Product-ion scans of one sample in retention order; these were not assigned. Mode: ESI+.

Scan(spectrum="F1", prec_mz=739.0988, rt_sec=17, moz=[118.0844, 622.0280, 101.0579, 100.0737, 119.0876, 623.0266, 365.1035], y=[100, 35, 15, 8, 6, 4, 3])

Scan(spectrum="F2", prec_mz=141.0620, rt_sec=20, moz=[81.0436, 95.0590, 82.0508, 68.0484, 123.0548], y=[100, 34, 15, 8, 4])

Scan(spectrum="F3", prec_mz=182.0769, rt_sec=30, moz=[91.0527, 107.0483, 95.0478, 119.0473, 136.0738, 123.0430, 77.0378, 92.0563, 105.0438, 56.9429], y=[100, 30, 29, 21, 14, 12, 11, 10, 8, 5])

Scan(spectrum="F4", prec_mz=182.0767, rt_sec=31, moz=[91.0530, 95.0477, 107.0475, 77.0377, 119.0470, 136.0729, 105.0424, 92.0568, 123.0425, 65.0384, 97.9680, 118.0645, 79.0530, 78.0401, 117.0564, 120.0519, 109.0628, 103.0522, 94.0400], y=[100, 30, 30, 19, 15, 10, 9, 8, 7, 6, 4, 4, 3, 3, 3, 2, 2, 2, 2])

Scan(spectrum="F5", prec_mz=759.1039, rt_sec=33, moz=[622.0281, 121.0627, 138.0891, 623.0289, 122.0667, 624.0311], y=[100, 35, 21, 15, 3, 2])

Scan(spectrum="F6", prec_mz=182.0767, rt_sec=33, moz=[91.0527, 95.0479, 107.0470, 77.0382, 119.0462, 123.0425, 105.0420, 97.9670, 136.0746, 72.9350, 56.9422, 55.9348, 79.0530, 65.0373], y=[100, 29, 23, 23, 20, 9, 8, 7, 5, 5, 4, 4, 4, 4])

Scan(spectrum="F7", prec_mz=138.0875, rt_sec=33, moz=[77.0376, 105.0433, 91.0533, 95.0470, 103.0521, 78.0428, 94.0392, 102.0453, 104.0548, 121.0630, 65.0380, 122.0661, 106.0438], y=[100, 42, 39, 20, 19, 12, 10, 9, 7, 5, 4, 4, 4])

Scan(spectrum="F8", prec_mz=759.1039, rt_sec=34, moz=[622.0287, 121.0630, 138.0890, 623.0320, 122.0666, 139.0922, 624.0295], y=[100, 33, 21, 14, 4, 2, 2])

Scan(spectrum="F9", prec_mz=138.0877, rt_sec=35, moz=[77.0377, 105.0428, 91.0533, 103.0531, 95.0471, 78.0416, 94.0413, 102.0439, 121.0609, 65.0376, 104.0560], y=[100, 39, 31, 26, 18, 9, 8, 7, 5, 5, 4])

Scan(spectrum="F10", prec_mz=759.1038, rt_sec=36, moz=[622.0286, 121.0625, 138.0889, 623.0305, 139.0923, 122.0659], y=[100, 36, 22, 17, 3, 3])

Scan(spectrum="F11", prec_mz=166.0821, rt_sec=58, moz=[103.0525, 77.0376, 120.0789, 91.0525, 105.0428, 95.0484, 104.0555, 79.0531, 93.0692, 102.0447, 118.0638, 119.0710, 121.0817, 92.0566, 84.9581, 78.0409], y=[100, 42, 37, 27, 23, 10, 9, 8, 6, 5, 4, 4, 3, 2, 2, 2])

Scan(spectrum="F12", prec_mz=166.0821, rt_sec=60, moz=[103.0526, 77.0377, 120.0787, 105.0433, 91.0528, 95.0476, 79.0534, 104.0558, 93.0683, 119.0709, 118.0644, 102.0438, 78.0416, 121.0833, 65.0380], y=[100, 41, 35, 23, 22, 12, 9, 7, 6, 4, 4, 4, 3, 3, 2])

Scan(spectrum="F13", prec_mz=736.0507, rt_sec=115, moz=[644.0146, 645.0071, 115.0380, 646.0335, 506.6621], y=[100, 15, 11, 9, 5])

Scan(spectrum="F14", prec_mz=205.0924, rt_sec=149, moz=[118.0633, 143.0707, 115.0527, 117.0561, 146.0578, 130.0634, 91.0530, 142.0630, 132.0782, 144.0776, 119.0658, 159.0884, 170.0574, 116.0577, 155.0587, 127.0524, 128.0472, 147.0602, 131.0676, 89.0366, 140.0450, 103.0525], y=[100, 57, 55, 35, 31, 27, 27, 27, 23, 22, 8, 7, 7, 5, 4, 4, 4, 4, 3, 3, 3, 2])

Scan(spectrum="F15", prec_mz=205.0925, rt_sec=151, moz=[118.0635, 143.0710, 115.0525, 117.0557, 130.0629, 91.0524, 146.0582, 144.0778, 142.0633, 132.0789, 116.0575, 170.0575, 119.0661, 159.0884, 155.0586, 103.0523, 128.0487, 127.0511, 131.0653, 145.0799, 89.0364], y=[100, 47, 41, 38, 29, 26, 26, 23, 23, 21, 10, 8, 7, 6, 4, 3, 3, 3, 3, 2, 2])

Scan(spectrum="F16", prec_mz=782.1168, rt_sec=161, moz=[144.0783, 161.1057, 145.0826, 622.0304, 162.1090, 204.0850, 326.1226, 624.0291], y=[100, 32, 23, 13, 5, 5, 4, 3])

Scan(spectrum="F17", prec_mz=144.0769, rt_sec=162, moz=[115.0522, 117.0560, 90.0460, 91.0524, 89.0380, 116.0590, 77.0372, 142.0619, 127.0498, 144.0761, 128.0524, 118.0587, 129.0455, 113.0368], y=[100, 44, 42, 29, 28, 19, 16, 16, 14, 10, 9, 8, 5, 5])

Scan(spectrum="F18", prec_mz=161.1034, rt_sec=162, moz=[115.0518, 143.0718, 117.0562, 144.0783, 91.0519, 116.0592, 155.0591, 89.0365, 90.0450, 116.0491, 77.0371, 128.0564, 127.0516, 145.0588, 142.0640, 129.0548, 102.0434, 141.0546, 122.0621, 72.9354, 103.0534], y=[100, 93, 67, 65, 59, 19, 15, 15, 14, 14, 12, 12, 10, 9, 8, 6, 6, 6, 5, 5, 5])

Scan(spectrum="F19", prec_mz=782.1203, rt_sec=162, moz=[144.0790, 161.1048, 622.0289, 145.0829, 623.0368, 143.0678], y=[100, 35, 19, 15, 3, 2])

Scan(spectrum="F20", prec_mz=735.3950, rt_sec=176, moz=[371.1923, 644.0110, 372.1974, 274.1375, 365.2139, 462.2737, 169.0959, 266.1482, 665.3802, 294.1798, 664.3779, 373.1944, 645.0142, 366.2142, 70.0643, 199.1069], y=[100, 37, 18, 15, 14, 14, 13, 12, 7, 7, 7, 6, 6, 6, 5, 4])

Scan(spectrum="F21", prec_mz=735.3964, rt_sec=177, moz=[371.1920, 735.4037, 644.0126, 266.1487, 372.1933, 337.2221, 365.2160, 169.0931, 664.3660, 294.1815, 645.0041, 462.2734, 199.1040, 126.0546, 373.2096, 263.1339], y=[100, 24, 22, 17, 15, 11, 9, 9, 8, 7, 7, 6, 6, 5, 5, 4])

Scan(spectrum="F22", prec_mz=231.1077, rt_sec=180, moz=[143.0707, 158.0954, 168.0794, 156.0777, 130.0630, 144.0760, 167.0691, 117.0551, 118.0623, 154.0629, 157.0855, 91.0514, 142.0634, 159.0962, 146.0579, 169.0795, 115.0530, 84.9596, 129.0626, 119.0665, 131.0681, 196.0710, 103.0535, 116.0567, 170.0935, 93.0541, 152.0595, 127.0532], y=[100, 56, 31, 24, 24, 14, 14, 11, 11, 10, 9, 7, 7, 7, 7, 7, 6, 5, 4, 4, 4, 3, 3, 3, 2, 2, 2, 2])

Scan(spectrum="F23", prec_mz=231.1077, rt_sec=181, moz=[143.0708, 158.0941, 168.0779, 130.0631, 156.0783, 144.0756, 157.0851, 154.0631, 167.0712, 118.0640, 117.0560, 115.0524, 146.0592, 131.0667, 116.0595, 169.0837, 142.0653, 159.0971, 128.0565, 91.0540, 103.0523, 155.0686, 145.0776, 141.0665, 129.0666, 84.9577], y=[100, 62, 36, 33, 27, 17, 14, 11, 10, 9, 9, 8, 6, 5, 4, 4, 4, 4, 4, 4, 3, 3, 3, 2, 2, 2])

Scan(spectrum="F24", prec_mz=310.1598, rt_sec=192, moz=[251.0904, 175.0376, 207.0629, 147.0410, 119.0466, 252.0933, 164.0446, 179.0715, 151.0365, 190.0582, 157.0362, 91.0527, 176.0432, 105.0328, 235.0570, 120.0528, 208.0650, 177.0535, 155.0698, 237.0757, 146.0333, 162.0309, 163.0384, 145.0287, 155.8944, 250.9456, 117.0318, 258.8813], y=[100, 69, 59, 48, 29, 14, 14, 11, 10, 9, 9, 8, 8, 7, 7, 7, 6, 6, 5, 5, 5, 5, 5, 5, 5, 4, 4, 4])

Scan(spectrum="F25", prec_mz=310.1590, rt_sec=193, moz=[175.0375, 251.0888, 207.0643, 147.0425, 119.0477, 252.0929, 176.0415, 91.0518, 208.0646, 191.0323, 148.0477, 151.0391, 208.0269, 163.0381, 157.0367, 131.0452, 132.0164, 84.9564, 198.9086, 135.0795, 179.0654, 164.0428, 120.0482, 253.0927], y=[100, 96, 51, 42, 39, 19, 16, 9, 9, 8, 8, 7, 7, 5, 5, 5, 5, 5, 5, 5, 5, 4, 4, 4])

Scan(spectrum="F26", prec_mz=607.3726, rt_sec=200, moz=[213.1211, 296.1956, 197.1260, 395.2637, 169.1310, 367.2734, 297.2009, 214.1265, 298.1988, 70.0656, 407.1491, 607.3765, 233.1457, 368.2744, 201.1213, 290.0984, 312.1940, 173.1283], y=[100, 81, 48, 29, 17, 15, 11, 8, 8, 7, 6, 6, 6, 6, 6, 5, 5, 5])

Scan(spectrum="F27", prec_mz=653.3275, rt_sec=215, moz=[653.3362, 458.1858, 461.3789], y=[100, 1, 1])

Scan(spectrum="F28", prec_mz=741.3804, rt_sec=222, moz=[741.3893, 329.1495], y=[100, 3])

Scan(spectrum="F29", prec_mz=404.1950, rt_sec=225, moz=[404.2000, 401.7021, 317.5092, 321.1253], y=[100, 6, 5, 5])

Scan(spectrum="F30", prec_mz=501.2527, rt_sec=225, moz=[501.2590, 498.2533, 499.2536, 498.7531, 229.1578, 477.1825, 173.0758, 199.0973], y=[100, 12, 9, 7, 5, 4, 4, 4])

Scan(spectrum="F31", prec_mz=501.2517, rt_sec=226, moz=[501.2587, 498.2484, 498.7557, 199.0635, 487.7989, 129.1020, 499.2547, 446.9604, 428.8276], y=[100, 15, 6, 5, 5, 4, 4, 3, 3])

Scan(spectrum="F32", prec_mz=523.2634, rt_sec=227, moz=[520.2612, 520.7689, 389.9808, 352.0819], y=[100, 74, 27, 25])

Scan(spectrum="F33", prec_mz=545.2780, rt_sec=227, moz=[545.2840, 542.7775, 542.2762, 393.2099, 334.1643], y=[100, 22, 17, 7, 5])

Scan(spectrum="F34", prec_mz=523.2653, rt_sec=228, moz=[523.2712, 520.2617, 520.7637, 521.2596, 133.0858, 270.1809, 231.1227, 89.0590, 177.1101, 261.1276, 116.0675, 293.0962], y=[100, 11, 9, 3, 3, 2, 2, 2, 2, 2, 2, 1])

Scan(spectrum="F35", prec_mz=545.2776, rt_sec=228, moz=[545.2841, 542.2776, 543.2736, 542.7751, 463.1393, 470.4576, 463.9761], y=[100, 12, 6, 6, 5, 4, 4])

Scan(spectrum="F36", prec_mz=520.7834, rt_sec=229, moz=[217.1015, 432.9447, 398.1759, 230.1381, 519.2296, 243.1205, 442.0280, 421.9207], y=[100, 84, 77, 74, 74, 70, 70, 66])

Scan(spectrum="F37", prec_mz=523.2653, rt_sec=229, moz=[523.2697, 520.2646, 520.7643, 133.0830, 177.1113, 281.1377, 443.4019, 521.2836, 408.8854], y=[100, 10, 5, 3, 3, 2, 2, 2, 2])

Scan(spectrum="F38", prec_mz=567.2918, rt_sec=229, moz=[567.2993, 564.7906, 564.2913, 565.2977, 133.0837, 447.6719, 226.9492, 365.0848, 89.0643], y=[100, 11, 9, 7, 3, 3, 3, 3, 3])

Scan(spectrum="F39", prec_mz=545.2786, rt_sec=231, moz=[545.2855, 542.2788, 542.7750, 89.0583, 543.2858, 507.8547, 305.1533, 229.1482, 243.1163, 175.1041], y=[100, 12, 6, 2, 2, 1, 1, 1, 1, 1])

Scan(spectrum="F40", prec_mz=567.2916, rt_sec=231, moz=[567.2974, 89.0587, 564.2927, 564.7937, 295.1406, 133.0885, 199.0904, 537.8829, 565.2845, 488.8913, 339.1661], y=[100, 15, 13, 12, 5, 5, 5, 5, 5, 4, 4])

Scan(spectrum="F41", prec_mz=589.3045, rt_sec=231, moz=[589.3114, 586.8018, 586.3007, 587.3082, 261.1377, 320.8915, 441.0320, 587.1401], y=[100, 21, 21, 9, 6, 5, 5, 5])

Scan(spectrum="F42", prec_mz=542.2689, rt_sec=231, moz=[542.2745, 133.0826, 89.0585, 288.1520, 131.0674, 393.2153], y=[100, 24, 22, 15, 14, 14])

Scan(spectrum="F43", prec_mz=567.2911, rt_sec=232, moz=[567.2973, 564.2919, 564.7950, 565.2916, 177.1101, 133.0862, 339.1648, 89.0602, 349.1791, 489.7164, 283.1649, 437.2312, 265.1528, 72.0833, 565.7908, 446.8441, 238.9619], y=[100, 12, 5, 5, 3, 3, 2, 2, 2, 1, 1, 1, 1, 1, 1, 1, 1])

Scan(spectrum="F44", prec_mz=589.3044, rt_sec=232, moz=[589.3103, 586.3043, 586.8062, 587.2999, 177.1116, 573.2591, 147.0751], y=[100, 18, 7, 7, 5, 4, 3])

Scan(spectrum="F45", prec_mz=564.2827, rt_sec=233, moz=[564.2883, 261.1324, 89.0585, 349.1890, 133.0835, 521.2574, 501.8884, 177.1084, 490.9394], y=[100, 12, 9, 9, 8, 7, 6, 6, 6])

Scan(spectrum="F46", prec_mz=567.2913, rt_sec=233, moz=[567.2975, 564.2889, 564.7912, 133.0845, 565.2893, 89.0587, 239.1478, 217.0995, 305.1589, 481.2616, 109.0614, 195.1203, 226.9506, 287.1403, 376.2078, 417.2131, 364.1311, 516.8063, 243.1193], y=[100, 10, 7, 5, 3, 3, 2, 2, 2, 2, 1, 1, 1, 1, 1, 1, 1, 1, 1])

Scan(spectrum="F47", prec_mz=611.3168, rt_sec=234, moz=[608.3145, 608.8179, 609.3195, 133.0840, 413.6975, 305.1552, 195.1164, 244.1158], y=[100, 62, 42, 32, 28, 18, 15, 13])

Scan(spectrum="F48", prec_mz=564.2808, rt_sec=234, moz=[89.0587, 133.0827, 177.1117, 131.0683, 239.1498, 461.5237, 468.6653], y=[100, 64, 23, 19, 19, 16, 16])

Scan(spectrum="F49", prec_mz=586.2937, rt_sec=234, moz=[586.2996, 133.0821, 481.2530, 129.0492, 261.1304, 288.1487, 393.2241], y=[100, 12, 5, 4, 4, 4, 4])

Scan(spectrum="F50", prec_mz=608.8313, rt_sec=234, moz=[303.0885, 349.1824, 590.9813, 496.0420, 600.2841, 133.0866, 438.6719, 545.1100, 283.1725, 432.8929, 595.9975, 554.8853], y=[100, 98, 86, 84, 84, 81, 73, 73, 71, 70, 69, 67])

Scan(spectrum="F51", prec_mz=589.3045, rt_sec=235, moz=[589.3120, 586.3054, 586.8018, 587.3055, 89.0583, 133.0852, 177.1073, 217.1031, 173.0777, 305.1591, 331.1699, 349.1928, 111.0424, 287.1438, 542.2458, 431.1771], y=[100, 13, 8, 4, 3, 2, 2, 2, 1, 1, 1, 1, 1, 1, 1, 1])

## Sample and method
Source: Homo sapiens
Instrument: maXis
Clinical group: Crohn's disease
Material: feces
Data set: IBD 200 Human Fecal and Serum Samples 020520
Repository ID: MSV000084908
